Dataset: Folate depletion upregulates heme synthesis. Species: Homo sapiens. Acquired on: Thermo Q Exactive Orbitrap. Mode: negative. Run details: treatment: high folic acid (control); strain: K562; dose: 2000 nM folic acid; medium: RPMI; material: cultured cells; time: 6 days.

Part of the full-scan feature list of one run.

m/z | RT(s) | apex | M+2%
526.827 | 1140 | 9.3e5 | -
908.708 | 1140 | 8.9e5 | -
347.886 | 1141 | 2.0e7 | -
228.931 | 1142 | 7.4e7 | 2
122.967 | 1142 | 5.2e7 | 1
400.868 | 1142 | 5.1e7 | 2
294.903 | 1142 | 5.1e7 | -
334.896 | 1142 | 4.5e7 | -
506.831 | 1142 | 1.3e7 | 3
546.823 | 1142 | 8.0e6 | 3
268.924 | 1142 | 7.1e6 | -
140.978 | 1142 | 5.7e6 | -
718.763 | 1142 | 5.3e6 | 2
665.779 | 1142 | 3.2e6 | -
559.815 | 1142 | 3.1e6 | -
738.759 | 1142 | 2.6e6 | -
771.747 | 1142 | 2.1e6 | -
348.387 | 1142 | 1.9e6 | -
401.369 | 1142 | 1.8e6 | -
897.707 | 1142 | 1.2e6 | -
844.726 | 1142 | 1.2e6 | -
296.908 | 1142 | 9.0e5 | -
632.794 | 1143 | 3.4e6 | -
441.864 | 1143 | 1.1e6 | -
652.790 | 1143 | 1.1e6 | -
188.939 | 1144 | 7.9e7 | 1
100.985 | 1144 | 1.5e7 | -
206.950 | 1144 | 7.1e6 | -
368.383 | 1144 | 1.4e6 | -
453.850 | 1144 | 1.3e6 | -
336.900 | 1146 | 8.7e5 | -
244.905 | 1170 | 1.1e6 | 7
204.913 | 1172 | 2.6e6 | 7
72.970 | 1174 | 1.9e6 | -
260.879 | 1174 | 1.0e6 | 16
138.941 | 1177 | 2.7e6 | 1
182.931 | 1177 | 1.0e6 | 7
118.957 | 1181 | 1.6e6 | -
72.970 | 1183 | 5.4e6 | -
116.959 | 1185 | 2.1e7 | 1
236.861 | 1185 | 1.8e7 | 22
198.905 | 1185 | 5.7e6 | 14
154.915 | 1185 | 5.6e6 | -
160.949 | 1185 | 5.3e6 | 8
292.827 | 1185 | 5.1e6 | 28
374.773 | 1185 | 3.2e6 | -
336.817 | 1185 | 1.9e6 | 29
430.740 | 1185 | 1.3e6 | 40
376.771 | 1185 | 1.1e6 | -
512.685 | 1185 | 9.0e5 | 51
156.913 | 1185 | 8.2e5 | -
220.887 | 1187 | 7.6e6 | 14
276.853 | 1187 | 3.3e6 | 20
358.799 | 1187 | 2.1e6 | 31
260.879 | 1187 | 1.3e6 | 15
95.986 | 1187 | 1.3e6 | 7
139.975 | 1187 | 1.3e6 | -
342.825 | 1187 | 1.1e6 | 18
414.766 | 1187 | 9.8e5 | -
72.970 | 1190 | 4.9e6 | -
